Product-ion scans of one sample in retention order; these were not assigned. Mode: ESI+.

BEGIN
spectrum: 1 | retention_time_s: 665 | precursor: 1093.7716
m/z	Relative intensity
133.087	0.043
265.255	0.042
283.266	0.143
284.269	0.034
307.265	0.024
309.281	1.000
310.284	0.212
311.290	0.029
353.307	0.022
1091.749	0.049
1092.254	0.071
1093.767	0.052
END

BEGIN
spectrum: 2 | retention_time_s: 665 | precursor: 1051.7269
m/z	Relative intensity
89.060	0.021
133.087	0.047
177.114	0.022
265.257	0.053
283.265	0.235
284.270	0.045
307.268	0.045
309.281	1.000
310.284	0.221
311.289	0.040
1047.723	0.054
1048.226	0.141
1048.728	0.094
1049.245	0.079
1049.734	0.054
1051.721	0.306
END

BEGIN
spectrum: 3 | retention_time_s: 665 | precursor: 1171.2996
m/z	Relative intensity
89.060	0.027
133.087	0.051
177.113	0.029
265.254	0.031
283.266	0.358
284.269	0.071
309.281	1.000
310.284	0.228
311.290	0.035
353.310	0.026
569.319	0.021
613.429	0.020
701.482	0.024
1140.267	0.028
1168.318	0.042
1168.821	0.060
1169.318	0.060
1171.298	0.447
END

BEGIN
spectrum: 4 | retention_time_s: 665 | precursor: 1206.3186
m/z	Relative intensity
89.061	0.021
133.088	0.047
177.114	0.028
283.265	0.090
309.281	1.000
310.285	0.226
311.289	0.033
353.310	0.026
613.433	0.025
701.483	0.020
1202.319	0.031
1202.823	0.027
1203.340	0.067
1203.835	0.074
1204.336	0.065
1206.318	0.525
END

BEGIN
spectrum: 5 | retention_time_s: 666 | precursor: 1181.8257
m/z	Relative intensity
89.060	0.025
133.086	0.053
177.115	0.021
283.266	0.089
309.281	1.000
310.284	0.189
311.291	0.031
353.307	0.032
613.433	0.025
1179.799	0.041
1180.302	0.044
1181.825	0.053
END

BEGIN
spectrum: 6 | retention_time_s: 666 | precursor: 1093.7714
m/z	Relative intensity
89.060	0.021
133.087	0.041
265.256	0.047
283.266	0.143
284.269	0.040
307.265	0.035
309.281	1.000
310.285	0.224
311.289	0.029
353.307	0.025
1091.747	0.062
1092.253	0.077
1093.769	0.046
END

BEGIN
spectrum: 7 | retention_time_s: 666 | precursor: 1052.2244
m/z	Relative intensity
133.088	0.039
177.114	0.024
265.255	0.045
283.266	0.272
284.268	0.029
307.265	0.055
309.281	1.000
310.284	0.230
311.287	0.024
525.378	0.021
1048.226	0.079
1048.727	0.094
1049.230	0.065
1049.739	0.048
1050.242	0.028
1050.718	0.117
1052.224	0.340
END

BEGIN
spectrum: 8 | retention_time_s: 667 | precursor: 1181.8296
m/z	Relative intensity
133.087	0.056
177.114	0.025
265.254	0.042
283.266	0.089
309.281	1.000
310.285	0.237
311.290	0.033
353.306	0.025
701.485	0.021
1179.802	0.052
1180.305	0.054
1181.822	0.054
END

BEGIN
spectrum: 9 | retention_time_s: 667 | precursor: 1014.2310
m/z	Relative intensity
89.060	0.029
133.087	0.060
247.244	0.022
265.254	0.038
281.250	0.042
283.265	0.436
284.269	0.091
307.266	0.054
309.281	1.000
310.284	0.205
311.288	0.046
1014.228	0.037
END

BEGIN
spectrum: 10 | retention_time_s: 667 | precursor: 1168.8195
m/z	Relative intensity
89.060	0.029
133.087	0.062
177.113	0.033
265.254	0.033
283.266	0.346
284.270	0.064
309.281	1.000
310.285	0.203
311.291	0.027
353.306	0.033
657.460	0.022
1168.817	0.046
END

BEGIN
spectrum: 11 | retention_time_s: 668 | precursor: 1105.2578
m/z	Relative intensity
89.060	0.022
133.087	0.050
177.113	0.032
265.256	0.026
283.265	0.366
284.268	0.081
309.281	1.000
310.284	0.216
311.288	0.030
353.309	0.021
657.458	0.022
1102.278	0.038
1102.782	0.058
1103.273	0.036
1105.257	0.414
END

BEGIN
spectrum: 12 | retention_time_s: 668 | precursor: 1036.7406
m/z	Relative intensity
133.087	0.051
177.114	0.022
265.253	0.038
281.250	0.027
283.265	0.437
284.267	0.079
307.266	0.039
309.281	1.000
310.284	0.225
311.291	0.050
1036.738	0.031
END

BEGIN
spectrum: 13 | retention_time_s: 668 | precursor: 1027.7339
m/z	Relative intensity
95.087	0.024
133.089	0.038
135.118	0.022
265.255	0.055
283.265	0.219
284.267	0.053
307.267	0.074
309.281	1.000
310.285	0.235
311.291	0.044
1024.699	0.023
1025.202	0.033
1025.703	0.106
1026.211	0.157
1027.727	0.035
END

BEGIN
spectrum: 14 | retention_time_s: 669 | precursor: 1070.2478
m/z	Relative intensity
89.061	0.023
133.087	0.052
265.255	0.045
283.265	0.258
284.270	0.047
307.263	0.045
309.281	1.000
310.285	0.247
311.289	0.037
353.309	0.027
1070.237	0.109
END

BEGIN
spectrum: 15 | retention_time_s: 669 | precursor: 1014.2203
m/z	Relative intensity
133.087	0.032
265.255	0.035
281.251	0.033
283.266	0.438
284.270	0.089
307.264	0.072
309.281	1.000
310.285	0.235
311.292	0.033
1010.714	0.022
1012.694	0.024
1014.224	0.036
END

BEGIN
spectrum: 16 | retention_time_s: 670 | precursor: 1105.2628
m/z	Relative intensity
133.087	0.055
177.113	0.033
265.256	0.030
283.265	0.344
284.269	0.084
309.281	1.000
310.285	0.224
311.290	0.038
353.308	0.021
569.408	0.022
1102.279	0.048
1102.781	0.044
1103.287	0.034
1103.756	0.043
1105.260	0.437
END

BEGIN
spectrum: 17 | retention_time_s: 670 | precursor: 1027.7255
m/z	Relative intensity
89.060	0.020
133.086	0.042
247.244	0.031
265.255	0.047
283.267	0.243
284.268	0.047
307.264	0.078
309.281	1.000
310.285	0.209
311.288	0.030
353.305	0.026
1024.698	0.032
1025.203	0.035
1025.707	0.141
1026.213	0.172
1027.723	0.032
END

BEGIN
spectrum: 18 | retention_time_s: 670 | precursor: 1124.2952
m/z	Relative intensity
89.061	0.025
133.086	0.059
177.114	0.035
265.256	0.032
283.265	0.390
284.269	0.093
309.281	1.000
310.283	0.196
311.290	0.027
525.293	0.021
569.319	0.021
613.431	0.021
1124.288	0.040
END

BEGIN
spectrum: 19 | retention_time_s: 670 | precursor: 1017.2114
m/z	Relative intensity
89.059	0.023
133.087	0.037
265.255	0.032
281.253	0.023
283.266	0.389
284.270	0.082
307.262	0.048
309.281	1.000
310.286	0.221
311.289	0.034
437.235	0.023
569.406	0.022
1013.695	0.027
1014.223	0.044
1014.714	0.042
1015.217	0.034
1015.695	0.152
1017.205	0.418
END

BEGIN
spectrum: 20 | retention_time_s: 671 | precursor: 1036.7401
m/z	Relative intensity
133.087	0.045
177.114	0.023
265.255	0.068
281.247	0.021
283.266	0.447
284.269	0.062
307.266	0.050
309.281	1.000
310.285	0.222
311.290	0.036
1034.738	0.021
1035.220	0.028
1036.745	0.039
END

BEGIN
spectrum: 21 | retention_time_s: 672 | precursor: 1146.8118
m/z	Relative intensity
133.088	0.046
177.113	0.030
265.254	0.033
283.266	0.417
284.268	0.064
309.281	1.000
310.284	0.208
311.290	0.029
353.306	0.027
1146.807	0.047
END

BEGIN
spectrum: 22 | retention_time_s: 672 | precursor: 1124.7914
m/z	Relative intensity
89.062	0.023
133.087	0.078
177.115	0.028
265.255	0.027
283.265	0.394
284.268	0.074
309.281	1.000
310.285	0.203
311.292	0.039
353.306	0.023
657.457	0.020
1123.267	0.026
1124.781	0.047
END

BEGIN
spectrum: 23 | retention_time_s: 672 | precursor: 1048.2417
m/z	Relative intensity
133.087	0.046
177.116	0.021
265.256	0.054
283.266	0.335
284.270	0.054
307.266	0.047
309.281	1.000
310.284	0.201
311.290	0.026
1045.721	0.023
1046.728	0.021
END

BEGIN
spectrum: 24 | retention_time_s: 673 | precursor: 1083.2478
m/z	Relative intensity
89.061	0.025
133.087	0.044
177.113	0.021
265.253	0.036
283.265	0.326
284.268	0.074
307.265	0.029
309.281	1.000
310.284	0.228
311.289	0.026
353.308	0.020
1080.263	0.032
1080.764	0.045
1081.267	0.028
1081.739	0.039
1083.245	0.418
END

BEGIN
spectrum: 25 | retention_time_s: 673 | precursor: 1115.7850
m/z	Relative intensity
133.087	0.051
177.113	0.021
265.255	0.035
283.265	0.124
284.268	0.033
309.281	1.000
310.285	0.206
311.288	0.029
353.308	0.028
569.404	0.021
1113.760	0.070
1114.259	0.080
1115.781	0.047
END

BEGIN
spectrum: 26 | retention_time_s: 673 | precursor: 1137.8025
m/z	Relative intensity
133.087	0.036
177.114	0.029
265.255	0.033
283.265	0.132
284.268	0.040
309.281	1.000
310.284	0.230
311.291	0.032
353.308	0.028
569.405	0.020
1135.781	0.071
1136.277	0.101
1137.794	0.046
END

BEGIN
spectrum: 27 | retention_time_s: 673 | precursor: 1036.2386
m/z	Relative intensity
133.086	0.058
177.114	0.022
265.255	0.041
281.250	0.025
283.265	0.456
284.269	0.118
307.266	0.050
309.281	1.000
310.284	0.263
311.293	0.043
353.310	0.021
525.377	0.024
1032.208	0.024
1036.231	0.040
END

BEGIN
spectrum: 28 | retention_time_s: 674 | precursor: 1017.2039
m/z	Relative intensity
81.071	0.020
89.060	0.043
133.087	0.049
177.115	0.048
239.239	0.022
265.254	0.053
283.266	0.418
284.268	0.071
307.264	0.044
309.281	1.000
310.284	0.268
311.288	0.030
481.357	0.021
525.374	0.027
569.405	0.024
1013.713	0.030
1014.219	0.044
1014.717	0.033
1015.227	0.034
1015.617	0.022
1015.695	0.167
1017.205	0.445
END

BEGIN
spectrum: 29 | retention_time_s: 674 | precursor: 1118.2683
m/z	Relative intensity
95.087	0.020
133.087	0.054
177.113	0.021
265.254	0.029
283.265	0.143
284.268	0.027
309.281	1.000
310.285	0.222
311.289	0.034
353.309	0.023
525.379	0.023
569.401	0.020
613.430	0.026
657.455	0.023
1114.267	0.049
1114.766	0.068
1115.277	0.059
1115.782	0.068
1116.285	0.040
1116.767	0.050
1118.265	0.471
END

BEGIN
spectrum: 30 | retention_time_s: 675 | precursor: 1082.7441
m/z	Relative intensity
133.087	0.055
265.256	0.040
283.265	0.375
284.269	0.075
307.262	0.022
309.281	1.000
310.285	0.218
311.288	0.032
1080.262	0.042
1080.762	0.062
1082.743	0.375
END

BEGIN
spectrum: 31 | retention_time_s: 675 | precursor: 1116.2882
m/z	Relative intensity
133.086	0.042
177.114	0.025
265.255	0.047
283.265	0.110
284.268	0.029
309.281	1.000
310.285	0.207
311.289	0.033
353.308	0.025
1113.762	0.080
1114.262	0.091
1114.765	0.069
1116.288	0.043
END

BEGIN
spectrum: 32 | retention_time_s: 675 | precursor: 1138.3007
m/z	Relative intensity
133.087	0.060
265.254	0.030
283.266	0.120
284.270	0.028
309.281	1.000
310.284	0.228
311.289	0.031
353.311	0.025
613.430	0.023
1135.773	0.058
1136.278	0.071
1136.775	0.057
1138.293	0.033
END

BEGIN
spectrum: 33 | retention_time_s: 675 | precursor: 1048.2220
m/z	Relative intensity
133.088	0.036
177.115	0.021
265.256	0.048
283.267	0.310
284.269	0.057
307.263	0.041
309.281	1.000
310.285	0.240
311.289	0.032
353.307	0.023
1045.722	0.023
1048.223	0.132
END

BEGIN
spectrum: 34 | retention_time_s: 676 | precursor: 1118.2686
m/z	Relative intensity
133.087	0.028
265.255	0.033
283.266	0.131
284.269	0.029
309.281	1.000
310.285	0.226
311.288	0.032
353.309	0.024
613.431	0.026
1114.263	0.047
1114.765	0.064
1115.274	0.065
1115.783	0.052
1116.282	0.043
1116.767	0.046
1118.265	0.479
END

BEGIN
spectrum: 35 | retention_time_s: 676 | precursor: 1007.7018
m/z	Relative intensity
89.060	0.031
133.087	0.058
135.118	0.027
149.132	0.024
177.113	0.032
247.244	0.020
265.256	0.049
281.253	0.028
283.265	0.269
284.269	0.052
307.266	0.086
308.271	0.023
309.281	1.000
310.285	0.247
311.287	0.043
353.310	0.025
481.351	0.025
525.383	0.024
569.405	0.027
1003.699	0.106
1004.198	0.175
1004.618	0.020
1004.699	0.088
1005.201	0.067
1005.731	0.054
1007.699	0.457
END

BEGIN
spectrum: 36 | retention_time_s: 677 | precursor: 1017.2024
m/z	Relative intensity
133.088	0.042
265.255	0.056
281.246	0.026
283.266	0.407
284.272	0.059
307.264	0.055
309.282	1.000
310.285	0.201
311.287	0.037
1014.220	0.027
1014.709	0.040
1015.696	0.167
1017.205	0.436
END

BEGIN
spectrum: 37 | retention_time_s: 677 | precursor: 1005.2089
m/z	Relative intensity
95.084	0.024
133.087	0.059
265.255	0.060
281.251	0.027
283.265	0.276
284.270	0.069
307.267	0.076
309.281	1.000
310.284	0.214
311.291	0.037
375.203	0.030
525.380	0.029
1001.706	0.020
1002.682	0.045
1003.200	0.030
1003.690	0.176
1005.204	0.077
END

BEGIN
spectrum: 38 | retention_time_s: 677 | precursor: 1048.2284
m/z	Relative intensity
133.087	0.032
265.255	0.047
283.265	0.238
284.270	0.054
307.264	0.037
309.281	1.000
310.284	0.247
311.287	0.027
353.307	0.020
1048.229	0.143
END

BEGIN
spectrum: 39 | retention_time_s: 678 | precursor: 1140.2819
m/z	Relative intensity
89.059	0.028
133.087	0.054
265.254	0.032
283.265	0.147
284.268	0.030
309.281	1.000
310.284	0.213
311.290	0.030
353.307	0.027
569.406	0.021
613.433	0.023
1136.276	0.048
1136.782	0.063
1137.292	0.069
1137.798	0.061
1138.297	0.053
1140.279	0.485
END

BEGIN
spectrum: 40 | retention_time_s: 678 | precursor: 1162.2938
m/z	Relative intensity
89.060	0.027
133.088	0.051
265.255	0.031
283.265	0.118
284.269	0.021
309.281	1.000
310.285	0.217
311.289	0.033
353.307	0.026
613.432	0.020
701.484	0.024
1158.292	0.041
1158.794	0.065
1159.304	0.073
1159.812	0.067
1160.310	0.047
1162.292	0.505
END

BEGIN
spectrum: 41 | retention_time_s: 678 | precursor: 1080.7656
m/z	Relative intensity
133.088	0.038
135.117	0.020
177.113	0.024
265.255	0.038
283.265	0.372
284.270	0.077
307.263	0.030
309.281	1.000
310.284	0.222
311.290	0.032
353.308	0.027
1079.244	0.021
1080.766	0.044
END

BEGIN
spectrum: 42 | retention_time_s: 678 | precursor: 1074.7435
m/z	Relative intensity
133.087	0.030
177.113	0.020
265.256	0.045
283.265	0.210
284.269	0.036
307.266	0.022
309.281	1.000
310.286	0.215
311.289	0.028
353.307	0.021
657.457	0.021
1070.740	0.056
1071.252	0.069
1071.755	0.055
1072.264	0.040
1072.730	0.088
1073.235	0.103
1074.743	0.262
END

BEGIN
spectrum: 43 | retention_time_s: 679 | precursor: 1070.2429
m/z	Relative intensity
89.060	0.020
133.088	0.043
265.256	0.045
283.265	0.225
284.268	0.050
307.268	0.049
309.281	1.000
310.284	0.228
311.290	0.041
569.403	0.022
1070.234	0.112
END

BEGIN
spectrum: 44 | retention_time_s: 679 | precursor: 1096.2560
m/z	Relative intensity
133.087	0.043
265.256	0.040
283.265	0.157
284.270	0.035
309.281	1.000
310.284	0.216
311.290	0.034
353.305	0.023
525.378	0.021
1092.250	0.053
1092.753	0.064
1093.265	0.081
1093.764	0.051
1094.271	0.044
1094.750	0.061
1096.253	0.504
END

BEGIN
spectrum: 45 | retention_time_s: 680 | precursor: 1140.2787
m/z	Relative intensity
133.086	0.034
177.113	0.029
265.255	0.039
283.265	0.171
284.268	0.028
309.281	1.000
310.285	0.207
311.288	0.031
525.289	0.022
569.320	0.022
569.409	0.023
657.456	0.021
1136.280	0.055
1136.779	0.067
1137.292	0.073
1137.795	0.054
1138.304	0.056
1140.280	0.504
END

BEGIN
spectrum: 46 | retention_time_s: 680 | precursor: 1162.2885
m/z	Relative intensity
133.087	0.039
265.254	0.029
283.265	0.120
284.268	0.026
309.281	1.000
310.284	0.244
311.291	0.025
353.308	0.031
569.408	0.021
613.428	0.023
701.484	0.025
1158.290	0.050
1158.793	0.054
1159.312	0.061
1159.806	0.069
1160.310	0.060
1162.293	0.515
END

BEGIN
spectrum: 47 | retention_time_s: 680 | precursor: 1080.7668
m/z	Relative intensity
89.059	0.025
133.087	0.059
177.114	0.041
265.255	0.044
283.266	0.358
284.270	0.067
307.267	0.028
309.281	1.000
310.284	0.206
311.290	0.022
353.307	0.022
657.464	0.021
1080.765	0.043
END

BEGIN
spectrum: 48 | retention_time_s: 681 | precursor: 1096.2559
m/z	Relative intensity
133.086	0.039
177.113	0.022
265.254	0.047
283.265	0.151
284.269	0.034
309.281	1.000
310.284	0.234
311.289	0.038
353.307	0.027
569.406	0.020
1092.254	0.058
1092.750	0.066
1093.257	0.064
1093.771	0.053
1094.274	0.040
1094.742	0.060
1096.251	0.490
END

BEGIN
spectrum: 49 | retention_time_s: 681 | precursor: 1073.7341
m/z	Relative intensity
133.087	0.038
265.254	0.051
283.265	0.184
284.268	0.033
307.266	0.021
309.281	1.000
310.284	0.234
311.289	0.040
1069.735	0.054
1070.239	0.118
1070.741	0.100
1071.248	0.064
1071.750	0.062
1073.737	0.378
END

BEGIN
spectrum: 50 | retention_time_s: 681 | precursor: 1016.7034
m/z	Relative intensity
95.086	0.020
133.088	0.068
177.113	0.025
247.247	0.021
265.255	0.062
281.249	0.027
283.265	0.447
284.270	0.078
307.265	0.056
309.280	1.000
310.285	0.249
311.290	0.060
569.409	0.025
1013.201	0.046
1013.687	0.035
1014.216	0.047
1014.730	0.045
1016.700	0.482
END

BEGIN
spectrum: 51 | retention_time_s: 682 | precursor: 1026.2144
m/z	Relative intensity
89.061	0.027
133.087	0.038
247.242	0.024
265.254	0.058
283.265	0.322
284.268	0.044
307.264	0.055
309.281	1.000
310.285	0.215
311.293	0.040
481.356	0.024
1022.702	0.021
1023.211	0.028
1024.227	0.022
1024.704	0.030
1026.207	0.181
END

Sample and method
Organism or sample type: Leptospira
MS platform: maXis
Preparation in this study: Leptospira cultures in EMJH or MM extracted from different culture volumes; C18 reversed-phase UHPLC, Bruker maXis Impact, positive-mode LC-MS/MS.
Study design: Leptospira were grown in two media, EMJH and a minimal medium (MM), and extracted at different culture volumes to optimize extraction. Metabolite profiles are compared across media and volumes, with blank injections as controls.
Medium: minimal medium (MM)
Extract: 20 mL culture volume extracted
Method: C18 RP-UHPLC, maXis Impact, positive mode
